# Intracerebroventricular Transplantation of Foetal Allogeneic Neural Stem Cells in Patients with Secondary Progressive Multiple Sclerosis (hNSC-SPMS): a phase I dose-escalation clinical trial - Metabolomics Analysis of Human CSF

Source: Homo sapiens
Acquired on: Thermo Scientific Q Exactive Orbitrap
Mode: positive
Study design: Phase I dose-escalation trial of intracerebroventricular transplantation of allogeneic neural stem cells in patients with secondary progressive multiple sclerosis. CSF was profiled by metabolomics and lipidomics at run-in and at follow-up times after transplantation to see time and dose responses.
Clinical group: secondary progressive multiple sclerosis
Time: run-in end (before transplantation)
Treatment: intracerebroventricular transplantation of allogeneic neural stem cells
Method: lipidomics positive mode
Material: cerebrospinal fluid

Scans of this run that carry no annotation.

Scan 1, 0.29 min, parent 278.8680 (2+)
ProductMz	relative abundance
80.9485	999
104.9927	98
138.9061	38

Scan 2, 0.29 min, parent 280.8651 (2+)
ProductMz	relative abundance
80.9485	999
82.9455	400
104.9927	148
140.9034	45

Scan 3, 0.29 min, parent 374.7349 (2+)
ProductMz	relative abundance
80.9486	999
82.9456	539
128.9536	334
138.9063	153
140.9036	183
196.8654	73
198.8622	196
200.8593	68
256.8204	32

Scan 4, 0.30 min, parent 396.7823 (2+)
ProductMz	relative abundance
80.9485	999
82.9456	256
104.9927	134
138.9065	60
140.9036	70
196.8656	54
198.8620	135
220.9096	140
222.9057	87

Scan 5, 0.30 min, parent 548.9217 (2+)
ProductMz	relative abundance
80.9485	999
82.9454	110
104.9927	948
128.9536	386
162.9513	78
186.9954	689
196.8650	63
198.8623	93
220.9103	34
244.9285	44
244.9539	888
254.8237	64
256.8203	81
258.8167	32
268.9977	245

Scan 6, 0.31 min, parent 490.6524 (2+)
ProductMz	relative abundance
80.9485	632
82.9456	47
104.9927	999
128.9536	308
162.9511	72
186.9954	744
198.8618	34
244.9539	418
268.9983	223

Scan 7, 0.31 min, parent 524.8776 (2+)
ProductMz	relative abundance
80.9485	999
92.1558	35
104.9928	951
128.9537	424
162.9513	134
186.9952	415
220.9094	178
244.9289	38
244.9537	707
268.9151	30
268.9980	66

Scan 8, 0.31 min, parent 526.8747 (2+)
ProductMz	relative abundance
70.5051	30
80.9485	697
82.9457	287
104.9927	999
128.9536	584
162.9506	99
164.9483	50
186.9953	466
220.9091	89
222.9066	130
244.9538	580
246.9502	242
268.9984	100

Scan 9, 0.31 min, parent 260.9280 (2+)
ProductMz	relative abundance
62.9826	218
80.9485	71
82.9456	111
96.9223	999
120.9664	45

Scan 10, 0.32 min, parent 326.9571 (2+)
ProductMz	relative abundance
80.9485	904
104.9927	999
128.9536	573
162.9504	84
163.0342	119
186.9958	121
244.9533	95

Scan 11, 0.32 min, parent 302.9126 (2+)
ProductMz	relative abundance
80.9485	999
104.9927	467
128.9536	454
162.9509	32
186.9952	46
191.0403	32

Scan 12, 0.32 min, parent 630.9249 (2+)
ProductMz	relative abundance
80.9485	439
104.9927	625
128.9535	421
162.9515	89
186.9953	602
220.9095	68
244.9538	999
268.9156	72
268.9983	347
292.9593	96
350.8351	32

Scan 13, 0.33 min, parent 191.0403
ProductMz	relative abundance
62.9826	28
167.0551	12
173.0297	154
191.0401	999

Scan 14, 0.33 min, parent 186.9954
ProductMz	relative abundance
104.9927	999

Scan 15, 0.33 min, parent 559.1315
ProductMz	relative abundance
62.9826	608
80.9485	295
104.9927	405
128.9537	280
135.0031	162
144.9846	379
149.0190	240
186.9958	355
202.9868	86
220.9101	192
226.9878	846
244.9550	213
268.9985	248
559.1308	999

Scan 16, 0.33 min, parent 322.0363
ProductMz	relative abundance
80.9484	44
104.9927	36
158.0300	999
240.0329	65

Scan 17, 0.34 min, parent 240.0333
ProductMz	relative abundance
80.9486	89
82.9455	46
158.0300	999

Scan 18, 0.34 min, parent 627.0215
ProductMz	relative abundance
80.9486	211
104.9928	383
128.9538	600
135.0029	999
144.9276	137
186.9961	270
244.9549	132
272.8688	98
299.0093	224
455.9910	102
477.9770	91
516.5486	102

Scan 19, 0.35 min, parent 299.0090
ProductMz	relative abundance
104.9927	37
135.0029	999

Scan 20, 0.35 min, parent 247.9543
ProductMz	relative abundance
54.9765	39
80.9485	55
82.9456	999
101.9874	47
104.9928	539
105.9960	354
111.8681	47
116.9724	44

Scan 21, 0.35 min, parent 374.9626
ProductMz	relative abundance
128.9536	999

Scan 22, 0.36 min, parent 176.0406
ProductMz	relative abundance
59.9496	37
62.9825	87
86.9935	162
134.0190	999
135.0029	300
158.0304	147
176.0410	336

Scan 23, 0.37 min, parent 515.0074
ProductMz	relative abundance
104.9927	821
128.9536	251
186.9953	999
268.9983	415

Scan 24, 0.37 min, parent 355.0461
ProductMz	relative abundance
62.9826	93
73.0474	42
91.0578	143
128.9536	94
173.0302	30
178.8990	40
191.0402	999
191.0766	430
213.0220	47
231.0324	69
285.0103	40
299.1103	31

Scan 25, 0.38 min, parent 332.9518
ProductMz	relative abundance
128.9536	999
144.9274	39
191.0408	39

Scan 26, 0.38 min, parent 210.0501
ProductMz	relative abundance
77.1308	117
89.7950	125
146.0190	148
168.0564	136
210.0507	999

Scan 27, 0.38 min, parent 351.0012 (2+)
ProductMz	relative abundance
104.9927	999
128.9536	291
186.9953	461

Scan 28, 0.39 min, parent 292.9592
ProductMz	relative abundance
128.9535	999

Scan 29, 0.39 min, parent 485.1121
ProductMz	relative abundance
57.9605	63
96.9219	103
98.9194	106
128.9535	302
144.9274	143
258.7284	84
485.1129	999

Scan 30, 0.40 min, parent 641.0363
ProductMz	relative abundance
62.9826	699
64.9765	182
104.9924	462
128.9536	877
144.9852	680
186.9955	502
226.9877	999
268.9984	266
389.4120	257

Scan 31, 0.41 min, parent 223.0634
ProductMz	relative abundance
73.0475	22
80.9485	315
82.9455	228
91.0579	86
104.9925	85
113.9648	20
159.9241	21
207.0308	140
223.0634	999

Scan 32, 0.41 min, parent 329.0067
ProductMz	relative abundance
78.9563	71
82.9456	69
104.9927	999
128.9536	165
186.9951	36
247.0031	137

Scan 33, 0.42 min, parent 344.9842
ProductMz	relative abundance
62.9826	130
104.9926	999
128.9536	122
262.9807	198

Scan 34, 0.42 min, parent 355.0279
ProductMz	relative abundance
73.0472	94
91.0580	532
128.9536	281
190.9379	101
191.0403	871
191.0764	999
195.1897	87
285.0093	271
314.1462	117

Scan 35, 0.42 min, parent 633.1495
ProductMz	relative abundance
63.0448	230
76.1004	318
78.9566	317
80.0307	281
128.9533	417
175.1784	355
186.9949	548
578.4434	349
633.1451	999

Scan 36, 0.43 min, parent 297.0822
ProductMz	relative abundance
65.0357	186
91.0581	286
262.8491	256
283.0305	999

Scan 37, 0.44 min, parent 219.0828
ProductMz	relative abundance
57.0678	41
66.0640	43
78.9562	111
86.9940	67
95.8985	51
98.9760	79
134.9966	90
153.9667	79
159.0502	343
177.0609	210
219.0826	999

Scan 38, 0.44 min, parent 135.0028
ProductMz	relative abundance
62.9825	565
93.0373	999
104.9911	308
135.0038	691

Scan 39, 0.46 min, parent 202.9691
ProductMz	relative abundance
62.9826	929
80.9489	77
112.0008	95
119.0192	999
119.0268	128
120.9665	341
129.1137	75
137.0295	890
161.0657	190
179.0765	233

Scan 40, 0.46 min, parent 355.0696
ProductMz	relative abundance
73.0476	214
86.0125	143
91.0580	999
128.9539	264
191.0396	591
191.0781	408
285.0106	539
355.0687	216

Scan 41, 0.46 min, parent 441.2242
ProductMz	relative abundance
87.0061	787
99.9173	915
135.9281	785
250.2803	882
282.2057	846
406.3666	999

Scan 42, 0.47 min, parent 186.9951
ProductMz	relative abundance
104.9927	999

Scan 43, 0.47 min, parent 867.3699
ProductMz	relative abundance
128.9535	41
453.1670	999

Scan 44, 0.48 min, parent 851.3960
ProductMz	relative abundance
437.1933	999

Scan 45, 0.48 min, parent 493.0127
ProductMz	relative abundance
56.0754	72
57.9717	67
93.0885	74
104.9928	999
107.0302	77
128.9535	162
163.1911	87
183.0078	90
186.9959	200
247.0040	567
329.0069	133
431.2079	92

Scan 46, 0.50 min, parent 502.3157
ProductMz	relative abundance
56.0387	56
68.0586	54
88.1127	999
141.0997	60

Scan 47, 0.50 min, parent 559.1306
ProductMz	relative abundance
62.9827	548
93.0256	204
104.9927	263
201.1282	211
226.9877	602
268.9995	239
559.1328	999

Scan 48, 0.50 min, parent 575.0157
ProductMz	relative abundance
80.0260	212
80.9493	244
104.9929	945
186.9958	300
247.0039	999
329.0087	487
474.4833	241
514.5325	247

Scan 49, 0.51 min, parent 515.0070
ProductMz	relative abundance
104.9927	817
128.9534	61
186.9954	999
268.9984	469

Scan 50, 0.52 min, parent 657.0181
ProductMz	relative abundance
60.9696	311
78.9997	341
104.9927	825
186.9951	467
247.0030	999
348.2658	353

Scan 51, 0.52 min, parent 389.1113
ProductMz	relative abundance
52.9324	361
60.9086	401
90.1012	436
98.0322	511
104.9926	999
135.9418	420
202.8177	530
223.0641	645
299.0619	561
